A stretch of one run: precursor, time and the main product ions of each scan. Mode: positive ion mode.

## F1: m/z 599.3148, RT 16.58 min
{"data": [[123.116, 32], [202.106, 31], [216.122, 248], [242.136, 25], [298.203, 30], [338.206, 29], [345.169, 38], [385.196, 454], [411.215, 32], [599.311, 1000]]}

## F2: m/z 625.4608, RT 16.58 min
{"data": [[155.108, 583], [185.131, 259], [277.216, 1000], [295.229, 562], [403.306, 280], [405.334, 255], [421.340, 286], [507.391, 228], [553.427, 298], [571.431, 485]]}

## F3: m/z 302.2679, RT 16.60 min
{"data": [[86.061, 60], [123.117, 97], [124.119, 63], [197.189, 391], [202.105, 138], [228.101, 214], [256.190, 64], [284.213, 144], [284.265, 74], [302.268, 1000]]}

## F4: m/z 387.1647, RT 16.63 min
{"data": [[197.051, 405], [229.039, 1000], [259.167, 503], [277.212, 841], [283.047, 283], [295.225, 516], [295.247, 289], [351.224, 405], [369.183, 531], [369.245, 416]]}

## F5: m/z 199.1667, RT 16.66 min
{"data": [[69.073, 194], [83.087, 44], [111.044, 51], [111.118, 1000], [135.115, 113], [157.057, 121], [159.055, 81], [171.077, 63], [181.007, 65], [181.161, 65]]}

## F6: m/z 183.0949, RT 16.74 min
{"data": [[97.971, 200], [98.983, 195], [105.033, 285], [127.017, 319], [137.053, 186], [137.964, 286], [141.934, 170], [141.959, 1000], [155.049, 644], [155.066, 227]]}

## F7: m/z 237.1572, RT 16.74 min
{"data": [[181.098, 89], [184.094, 16], [193.092, 19], [195.097, 42], [204.091, 17], [217.137, 106], [219.076, 36], [219.157, 217], [221.081, 22], [237.160, 1000]]}

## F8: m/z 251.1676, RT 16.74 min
{"data": [[75.028, 42], [133.098, 44], [139.038, 91], [149.022, 82], [157.099, 66], [187.116, 66], [207.100, 31], [215.103, 35], [233.134, 1000], [233.191, 29]]}

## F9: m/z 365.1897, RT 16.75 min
{"data": [[151.113, 126], [167.103, 90], [198.111, 1000], [202.101, 92], [283.205, 227], [294.213, 112], [301.197, 113], [312.222, 115], [347.216, 121], [365.189, 542]]}

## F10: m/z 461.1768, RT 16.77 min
{"data": [[129.055, 91], [133.066, 1000], [147.045, 230], [149.061, 78], [163.039, 250], [293.110, 85], [327.127, 260], [443.191, 67], [443.301, 67], [448.289, 102]]}

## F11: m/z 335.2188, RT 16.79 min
{"data": [[148.107, 455], [159.086, 472], [165.126, 481], [187.104, 512], [229.161, 567], [253.197, 596], [271.208, 771], [299.190, 810], [317.201, 833], [317.224, 1000]]}

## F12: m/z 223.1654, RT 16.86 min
{"data": [[139.038, 107], [149.023, 207], [163.147, 73], [177.052, 183], [187.145, 42], [205.118, 64], [205.155, 109], [207.030, 1000], [209.002, 51], [223.168, 284]]}

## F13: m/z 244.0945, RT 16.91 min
{"data": [[131.049, 69], [168.088, 35], [170.094, 385], [188.101, 26], [198.089, 631], [198.132, 22], [216.102, 1000], [226.082, 15], [226.177, 21], [244.098, 62]]}

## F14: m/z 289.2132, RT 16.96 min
{"data": [[171.112, 107], [189.130, 47], [203.159, 49], [213.164, 275], [215.134, 50], [217.193, 59], [235.211, 85], [253.194, 717], [271.207, 1000], [289.216, 535]]}

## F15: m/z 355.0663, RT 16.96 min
{"data": [[243.099, 69], [267.002, 300], [281.049, 111], [292.184, 50], [301.211, 93], [309.208, 69], [319.215, 65], [337.219, 81], [337.249, 81], [355.067, 1000]]}

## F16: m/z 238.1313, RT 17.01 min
{"data": [[121.071, 19], [146.965, 12], [192.007, 49], [192.042, 16], [192.140, 32], [210.159, 28], [218.145, 107], [220.089, 28], [220.158, 188], [238.134, 1000]]}

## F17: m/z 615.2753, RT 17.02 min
{"data": [[144.101, 803], [172.095, 226], [324.135, 83], [328.199, 77], [351.214, 77], [385.222, 357], [454.168, 75], [515.252, 74], [540.249, 464], [615.283, 1000]]}

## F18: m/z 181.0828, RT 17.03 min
{"data": [[95.052, 23], [98.976, 25], [121.028, 34], [124.967, 14], [137.055, 13], [139.040, 1000], [139.963, 27], [140.004, 59], [163.114, 55], [163.156, 16]]}

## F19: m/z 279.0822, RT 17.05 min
{"data": [[149.023, 1000], [201.049, 18], [205.085, 115], [219.160, 11], [221.152, 14], [233.067, 84], [261.066, 187], [261.140, 13], [261.187, 16], [279.086, 737]]}

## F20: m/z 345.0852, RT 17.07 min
{"data": [[155.069, 34], [163.149, 19], [173.079, 36], [217.101, 16], [217.112, 15], [291.212, 16], [299.163, 23], [309.259, 25], [327.267, 161], [345.083, 1000]]}

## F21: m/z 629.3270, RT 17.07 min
{"data": [[123.116, 41], [202.107, 39], [260.114, 243], [324.221, 58], [353.260, 47], [371.215, 439], [427.214, 90], [429.217, 134], [460.227, 51], [629.327, 1000]]}

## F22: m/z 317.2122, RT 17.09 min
{"data": [[209.138, 105], [226.219, 64], [243.208, 359], [253.202, 162], [263.177, 76], [271.202, 659], [271.258, 74], [271.272, 75], [287.198, 68], [299.200, 1000]]}

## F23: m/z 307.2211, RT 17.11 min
{"data": [[177.124, 166], [216.126, 184], [217.138, 1000], [219.158, 427], [245.180, 269], [265.194, 483], [271.206, 472], [289.192, 133], [289.217, 517], [289.235, 146]]}

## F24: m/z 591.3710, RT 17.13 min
{"data": [[271.168, 79], [335.235, 127], [353.246, 394], [369.194, 1000], [370.187, 67], [370.216, 108], [371.256, 232], [379.234, 81], [379.737, 59], [388.243, 113]]}

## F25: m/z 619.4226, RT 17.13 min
{"data": [[149.130, 110], [195.138, 209], [227.146, 58], [245.156, 74], [271.168, 203], [317.221, 53], [335.237, 420], [353.245, 1000], [371.261, 352], [389.264, 185]]}

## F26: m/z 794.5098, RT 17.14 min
{"data": [[353.246, 285], [369.195, 1000], [371.259, 493], [387.160, 302], [387.181, 236], [388.170, 566], [388.228, 248], [388.244, 207], [775.438, 359], [775.468, 482]]}

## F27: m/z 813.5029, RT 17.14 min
{"data": [[245.152, 54], [253.157, 35], [271.168, 137], [297.182, 19], [317.225, 78], [335.236, 325], [353.247, 1000], [371.259, 448], [389.267, 334], [407.277, 35]]}

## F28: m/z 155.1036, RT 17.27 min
{"data": [[67.056, 467], [69.070, 31], [81.072, 71], [83.086, 50], [95.086, 43], [109.101, 1000], [111.079, 59], [119.083, 36], [137.095, 98], [155.105, 649]]}

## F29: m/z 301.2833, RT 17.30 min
{"data": [[167.999, 21], [195.109, 24], [202.116, 27], [240.232, 1000], [251.132, 45], [257.159, 20], [283.059, 27], [283.206, 33], [283.243, 101], [301.285, 598]]}

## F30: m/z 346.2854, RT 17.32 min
{"data": [[157.122, 38], [163.110, 49], [171.101, 40], [193.120, 139], [211.132, 564], [223.131, 36], [256.261, 80], [275.198, 106], [293.209, 1000], [311.221, 363]]}

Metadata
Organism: Aspergillus sydowii
Mass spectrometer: TripleTOF 5600
Preparation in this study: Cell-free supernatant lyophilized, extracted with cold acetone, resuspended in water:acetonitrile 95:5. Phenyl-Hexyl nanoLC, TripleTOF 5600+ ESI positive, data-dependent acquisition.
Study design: Aspergillus sydowii was grown at optimal (1 M) and saturated (5.13 M) NaCl to study the metabolome under hypersaline stress. Culture supernatants were compared with their matching salt media controls without the fungus.
Time: 4 days
Strain: EXF-12860
Method: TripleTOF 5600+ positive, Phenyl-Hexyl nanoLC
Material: culture supernatant
Treatment: 5.13 M NaCl
Study: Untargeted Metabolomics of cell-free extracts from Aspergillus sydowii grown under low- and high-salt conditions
